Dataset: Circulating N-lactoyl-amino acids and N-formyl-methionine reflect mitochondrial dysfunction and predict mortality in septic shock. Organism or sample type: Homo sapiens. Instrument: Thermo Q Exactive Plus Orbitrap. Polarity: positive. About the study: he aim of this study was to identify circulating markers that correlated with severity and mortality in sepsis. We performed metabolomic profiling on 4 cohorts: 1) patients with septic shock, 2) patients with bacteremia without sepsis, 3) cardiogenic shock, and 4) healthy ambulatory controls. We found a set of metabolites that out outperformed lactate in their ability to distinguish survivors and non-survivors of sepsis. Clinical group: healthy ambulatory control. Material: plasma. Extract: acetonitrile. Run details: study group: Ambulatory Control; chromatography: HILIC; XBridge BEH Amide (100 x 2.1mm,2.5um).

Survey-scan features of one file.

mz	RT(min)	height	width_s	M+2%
176.011	5.42	1.3e5	5	-
412.764	5.44	3.9e5	7	-
184.073	5.44	2.6e5	4	-
242.079	5.44	2.5e5	7	-
632.760	5.44	2.1e5	14	-
263.002	5.44	1.9e5	8	-
86.909	5.44	1.7e5	16	-
191.982	5.44	1.7e5	8	-
232.073	5.44	1.6e5	6	-
267.110	5.44	1.5e5	13	-
572.740	5.44	1.4e5	15	-
182.058	5.44	1.4e5	6	-
193.998	5.44	1.4e5	6	-
476.763	5.44	8.6e4	5	-
276.908	5.44	7.7e4	5	-
261.144	5.44	7.6e4	6	-
91.054	5.44	6.8e4	7	-
374.809	5.46	7.6e5	15	-
472.785	5.46	7.0e5	14	-
414.897	5.46	6.8e5	8	-
630.781	5.46	5.6e5	7	-
428.795	5.46	4.3e5	7	-
274.910	5.46	3.8e5	8	-
570.761	5.46	3.7e5	7	-
608.717	5.46	3.1e5	6	-
532.806	5.46	3.0e5	6	-
220.941	5.46	2.8e5	8	-
136.930	5.46	2.7e5	14	-
376.806	5.46	2.7e5	16	-
766.713	5.46	2.7e5	7	-
214.084	5.46	2.6e5	6	-
166.951	5.46	2.6e5	10	-
610.850	5.46	2.4e5	9	-
708.695	5.46	2.3e5	3	-
514.832	5.46	2.2e5	6	-
715.748	5.46	2.1e5	5	-
356.855	5.46	2.1e5	12	-
514.871	5.46	2.1e5	6	-
572.760	5.46	2.0e5	8	-
454.832	5.46	2.0e5	5	-
610.717	5.46	2.0e5	12	-
806.649	5.46	1.9e5	6	-
510.740	5.46	1.8e5	7	-
268.982	5.46	1.6e5	5	-
669.739	5.46	1.4e5	5	-
534.804	5.46	1.4e5	13	-
414.762	5.46	1.4e5	6	-
276.868	5.46	1.3e5	13	-
552.809	5.46	1.2e5	5	-
222.899	5.46	1.2e5	12	-
902.648	5.46	1.2e5	5	-
658.704	5.46	1.1e5	6	-
392.968	5.46	6.4e4	7	-
532.844	5.48	8.3e5	7	12
530.826	5.48	8.0e5	12	54
822.778	5.48	7.6e5	6	-
862.713	5.48	7.4e5	6	61
630.823	5.48	7.2e5	5	-
434.867	5.48	6.9e5	10	-
220.901	5.48	5.9e5	13	-
194.905	5.48	5.5e5	13	-
584.814	5.48	5.1e5	12	-
960.691	5.48	4.9e5	5	-
824.777	5.48	4.6e5	6	-
630.802	5.48	4.4e5	13	-
488.835	5.48	4.3e5	12	-
388.860	5.48	4.1e5	12	-
512.874	5.48	3.7e5	6	-
256.982	5.48	3.6e5	8	-
804.671	5.48	3.4e5	5	-
474.783	5.48	3.2e5	14	-
294.879	5.48	3.1e5	13	-
920.756	5.48	3.0e5	6	-
586.812	5.48	2.8e5	7	-
922.754	5.48	2.8e5	5	-
320.876	5.48	2.7e5	12	-
376.824	5.48	2.6e5	13	-
670.736	5.48	2.5e5	7	-
706.694	5.48	2.5e5	6	-
785.701	5.48	2.4e5	5	-
716.746	5.48	2.2e5	5	-
728.800	5.48	2.2e5	8	-
432.851	5.48	2.1e5	12	-
736.713	5.48	2.1e5	6	-
624.748	5.48	2.0e5	7	-
110.027	5.48	2.0e5	6	-
632.782	5.48	2.0e5	13	-
768.714	5.48	1.8e5	6	-
416.855	5.48	1.8e5	8	-
416.894	5.48	1.7e5	9	-
526.772	5.48	1.7e5	7	-
236.903	5.48	1.6e5	10	-
612.809	5.48	1.6e5	7	-
83.222	5.48	1.4e5	10	-
722.726	5.48	1.2e5	5	-
490.833	5.48	1.0e5	8	-
534.823	5.48	9.9e4	10	-
650.785	5.48	9.7e4	8	-
355.011	5.48	9.3e4	8	-
96.934	5.48	7.6e4	6	-
314.844	5.48	7.4e4	7	-
114.893	5.50	4.7e5	6	-
336.871	5.50	3.7e5	13	-
84.911	5.50	3.4e5	16	-
308.849	5.50	3.2e5	7	-
94.932	5.50	3.0e5	13	-
474.802	5.50	2.5e5	13	-
310.847	5.50	2.3e5	8	-
185.939	5.50	2.2e5	5	-
806.671	5.50	2.1e5	8	-
124.923	5.50	1.8e5	13	-
169.961	5.50	1.7e5	14	-
390.858	5.50	1.7e5	13	-
572.780	5.50	1.5e5	7	-
94.933	5.50	1.4e5	12	-
588.750	5.50	1.2e5	5	-
351.099	5.50	8.1e4	10	-
278.848	5.50	7.4e4	12	-
77.927	5.52	4.7e5	12	-
698.796	5.52	4.1e5	7	-
756.838	5.52	3.8e5	7	-
796.773	5.52	2.4e5	6	-
695.786	5.52	2.3e5	6	-
753.828	5.52	2.2e5	7	-
138.933	5.52	2.2e5	13	-
518.874	5.52	2.1e5	5	-
305.954	5.52	1.9e5	5	-
94.927	5.52	1.8e5	14	-
365.916	5.52	1.7e5	8	-
348.957	5.52	1.5e5	6	-
564.881	5.52	1.5e5	6	-
894.749	5.52	1.5e5	6	-
793.762	5.52	1.5e5	6	-
662.859	5.52	1.5e5	6	-
515.864	5.52	1.4e5	5	-
697.784	5.52	1.4e5	5	-
700.795	5.52	1.4e5	5	-
597.808	5.52	1.3e5	7	-
209.975	5.52	1.3e5	6	-
123.920	5.52	1.1e5	13	-
345.946	5.52	1.1e5	6	-
315.879	5.52	1.0e5	9	-
182.888	5.52	9.7e4	12	-
626.747	5.52	9.4e4	13	-
687.888	5.54	8.7e5	5	-
292.970	5.54	8.1e5	5	-
404.866	5.54	7.8e5	8	-
224.943	5.54	7.1e5	7	-
589.911	5.54	6.8e5	6	-
390.947	5.54	6.7e5	6	-
491.934	5.54	6.0e5	6	-
690.898	5.54	6.0e5	5	-
401.855	5.54	5.9e5	7	-
221.933	5.54	5.3e5	7	-
592.921	5.54	5.1e5	6	-
689.888	5.54	5.0e5	5	-
297.978	5.54	4.8e5	5	-
395.954	5.54	4.5e5	6	-
494.944	5.54	4.3e5	6	-
398.965	5.54	4.1e5	5	-
306.889	5.54	4.0e5	6	-
591.909	5.54	4.0e5	5	-
719.924	5.54	3.9e5	5	-
684.878	5.54	3.8e5	5	-
321.908	5.54	3.6e5	6	-
502.842	5.54	3.5e5	8	-
406.864	5.54	3.3e5	7	-
692.897	5.54	3.1e5	5	-
324.918	5.54	3.1e5	7	-
716.914	5.54	2.9e5	6	-
303.879	5.54	2.8e5	6	-
586.901	5.54	2.8e5	5	-
499.832	5.54	2.6e5	7	-
368.926	5.54	2.6e5	7	-
351.946	5.54	2.3e5	5	-
363.901	5.54	2.2e5	6	-
366.910	5.54	2.2e5	8	-
403.853	5.54	2.2e5	6	-
594.920	5.54	2.0e5	5	-
172.973	5.54	2.0e5	6	-
600.819	5.54	2.0e5	8	-
504.840	5.54	1.9e5	6	-
496.942	5.54	1.7e5	6	-
856.813	5.54	1.6e5	5	-
464.887	5.54	1.6e5	6	-
488.924	5.54	1.6e5	5	-
461.877	5.54	1.6e5	6	-
562.863	5.54	1.5e5	6	-
721.922	5.54	1.4e5	5	-
392.945	5.54	1.4e5	5	-
559.852	5.54	1.4e5	5	-
788.873	5.54	1.2e5	5	-
270.950	5.54	1.0e5	5	-
504.822	5.54	1.0e5	5	-
501.812	5.54	8.2e4	6	-
434.850	5.54	6.7e4	12	-
136.993	5.56	3.2e5	6	-
338.002	5.56	2.8e5	5	-
245.944	5.56	1.9e5	5	-
79.990	5.56	1.9e5	16	-
420.896	5.56	1.7e5	6	-
136.889	5.56	1.5e5	9	-
629.806	5.56	1.3e5	13	-
662.817	5.56	1.0e5	8	-
136.917	5.56	9.3e4	14	-
335.877	5.56	8.8e4	12	-
79.925	5.56	8.4e4	12	-
219.946	5.56	7.5e4	9	-
476.781	5.56	7.1e4	12	-
434.829	5.56	6.7e4	13	-
308.984	5.58	7.5e5	5	-
152.022	5.58	6.8e5	5	-
343.981	5.58	5.9e5	5	-
213.005	5.58	5.5e5	5	-
234.930	5.58	4.5e5	5	-
176.883	5.58	4.4e5	16	-
155.041	5.58	3.4e5	5	-
403.942	5.58	3.1e5	5	-
175.049	5.58	3.0e5	5	-
307.963	5.58	2.0e5	5	-
98.926	5.58	1.8e5	18	-
226.941	5.58	1.5e5	6	-
248.963	5.58	1.5e5	6	-
406.845	5.58	1.1e5	5	-
180.877	5.58	7.6e4	8	-
138.919	5.60	6.1e5	18	-
227.949	5.60	4.1e5	6	-
178.880	5.60	3.9e5	16	-
121.923	5.60	3.0e5	15	-
109.917	5.60	2.9e5	14	-
668.735	5.60	2.7e5	13	-
179.877	5.60	2.0e5	16	-
336.852	5.60	1.9e5	15	-
670.716	5.60	1.1e5	6	-
139.914	5.60	1.1e5	15	-
634.760	5.60	9.8e4	13	-
454.832	5.60	9.3e4	8	-
405.078	5.62	8.1e5	4	-
396.022	5.62	6.0e5	4	-
309.100	5.62	3.6e5	4	-
182.058	5.62	2.1e5	5	-
156.017	5.62	1.1e5	5	-
118.061	5.64	6.1e5	6	-
178.951	5.64	4.9e5	6	-
210.122	5.64	3.0e5	6	-
474.764	5.64	2.2e5	7	-
201.066	5.64	2.1e5	7	-
276.928	5.64	1.7e5	5	-
326.030	5.64	1.5e5	5	-
476.762	5.64	1.2e5	7	-
205.085	5.64	1.1e5	7	-
672.696	5.64	9.3e4	6	-
232.842	5.66	8.3e5	8	-
276.831	5.66	6.3e5	9	-
197.975	5.66	5.2e5	6	-
376.787	5.66	4.4e5	8	-
293.954	5.66	3.7e5	5	-
316.785	5.66	3.3e5	8	-
171.094	5.66	2.4e5	6	-
234.840	5.66	2.1e5	9	-
152.037	5.66	2.1e5	8	-
414.743	5.66	2.0e5	6	-
370.753	5.66	2.0e5	7	-
576.700	5.66	1.5e5	5	-
294.094	5.66	1.5e5	5	-
378.785	5.66	1.4e5	13	-
278.830	5.66	1.4e5	10	-
175.108	5.66	1.4e5	6	-
338.832	5.66	1.4e5	18	-
478.742	5.66	1.0e5	5	-
90.091	5.66	9.1e4	6	-
88.039	5.66	8.3e4	6	-
170.092	5.68	8.3e5	12	-
102.091	5.68	6.5e5	6	-
233.933	5.68	5.8e5	5	-
355.011	5.68	5.1e5	5	-
111.148	5.68	4.0e5	5	-
222.940	5.68	2.5e5	5	-
85.028	5.68	2.4e5	5	-
124.087	5.68	1.5e5	11	-
123.055	5.68	9.6e4	7	-
124.039	5.68	8.6e4	7	-
204.123	5.68	7.8e4	7	-
91.054	5.68	7.5e4	6	-
163.110	5.70	9.1e5	5	-
103.039	5.70	4.2e5	5	-
216.868	5.70	1.6e5	5	-
86.096	5.70	1.4e5	9	-
100.112	5.70	1.1e5	6	-
83.060	5.72	5.7e5	6	-
339.038	5.72	4.8e5	3	-
144.102	5.72	3.4e5	5	-
291.127	5.73	7.5e5	6	-
78.046	5.73	7.2e5	7	-
282.071	5.73	7.1e5	5	-
464.952	5.73	5.7e5	3	-
357.156	5.73	5.5e5	6	-
76.039	5.73	5.5e5	7	-
98.058	5.73	4.8e5	5	-
348.100	5.73	4.7e5	6	-
137.984	5.73	4.4e5	5	-
299.983	5.73	3.8e5	6	-
244.960	5.73	3.1e5	7	-
328.035	5.75	8.9e5	7	-
134.019	5.75	8.8e5	6	-
241.998	5.75	8.6e5	6	-
636.945	5.75	6.7e5	8	-
546.955	5.75	5.6e5	8	-
301.990	5.75	4.3e5	6	-
669.960	5.75	4.3e5	8	-
301.035	5.75	3.6e5	9	-
628.958	5.75	3.5e5	8	-
439.159	5.75	3.2e5	8	-
800.951	5.75	3.0e5	7	-
147.003	5.75	2.2e5	5	-
214.056	5.75	2.1e5	9	-
575.494	5.75	2.0e5	5	-
763.943	5.75	1.9e5	6	-
307.970	5.77	9.1e5	7	-
694.986	5.77	9.0e5	9	-
172.980	5.77	7.5e5	33	-
696.030	5.77	7.2e5	6	-
555.986	5.77	7.2e5	6	-
391.980	5.77	6.7e5	6	-
257.143	5.77	6.5e5	6	-
694.024	5.77	6.0e5	6	-
776.990	5.77	5.9e5	9	-
473.983	5.77	5.6e5	6	-
637.988	5.77	5.6e5	6	-
389.973	5.77	5.1e5	5	-
778.033	5.77	5.0e5	6	-
717.985	5.77	4.9e5	5	-
587.957	5.77	4.2e5	7	-
471.976	5.77	3.9e5	6	-
635.982	5.77	3.8e5	6	-
858.991	5.77	3.8e5	6	-
588.479	5.77	3.4e5	6	-
430.103	5.77	3.4e5	5	-
492.041	5.77	2.4e5	6	-
858.029	5.77	1.7e5	6	-
616.977	5.79	5.4e5	7	-
553.979	5.79	4.9e5	7	-
576.498	5.79	4.9e5	6	-
535.496	5.79	4.8e5	5	-
255.986	5.79	4.0e5	13	-
698.980	5.79	3.6e5	10	-
298.025	5.79	3.5e5	7	-
617.500	5.79	3.4e5	5	-
940.995	5.79	2.7e5	7	-
547.476	5.79	2.6e5	7	-
187.024	5.79	2.5e5	32	-
135.003	5.79	2.1e5	10	-
80.948	5.79	1.9e5	34	-
541.951	5.79	1.4e5	9	-
826.480	5.81	6.5e5	8	-
432.980	5.81	5.4e5	15	-
638.011	5.81	5.4e5	14	-
78.106	5.81	4.3e5	8	-
747.000	5.81	2.8e5	16	-
882.953	5.81	2.7e5	7	-
128.960	5.81	2.5e5	7	-
843.520	5.81	2.4e5	7	-
87.749	5.81	1.9e5	31	-
966.524	5.81	1.5e5	6	-
732.497	5.83	9.0e5	10	-
937.002	5.83	7.9e5	11	-
128.948	5.83	7.4e5	20	-
575.976	5.83	6.3e5	9	-
960.964	5.83	6.3e5	18	-
773.499	5.83	6.0e5	10	-
814.499	5.83	6.0e5	11	-
84.555	5.83	5.2e5	6	-
949.484	5.83	4.7e5	10	-
534.975	5.83	4.1e5	7	-
657.979	5.83	3.2e5	10	-
93.667	5.83	3.2e5	9	-
966.023	5.83	2.9e5	17	-
751.962	5.83	2.8e5	11	-
169.980	5.83	2.7e5	34	-
524.952	5.83	2.7e5	33	-
925.522	5.83	2.7e5	5	-
833.964	5.83	2.4e5	8	-
756.959	5.83	2.2e5	13	-
576.477	5.83	2.1e5	6	-
990.485	5.83	2.0e5	5	-
879.963	5.83	1.8e5	9	-
336.986	5.85	9.0e5	33	-
498.468	5.85	8.5e5	32	-
744.476	5.85	8.1e5	13	-
500.991	5.85	7.1e5	17	-
802.019	5.85	6.9e5	8	-
785.478	5.85	6.7e5	13	-
884.021	5.85	5.7e5	6	-
920.465	5.85	5.4e5	9	-
582.994	5.85	5.2e5	18	-
867.481	5.85	5.0e5	16	-
761.517	5.85	4.6e5	7	-
855.502	5.85	4.6e5	8	-
896.502	5.85	4.2e5	10	-
244.954	5.85	4.2e5	26	-
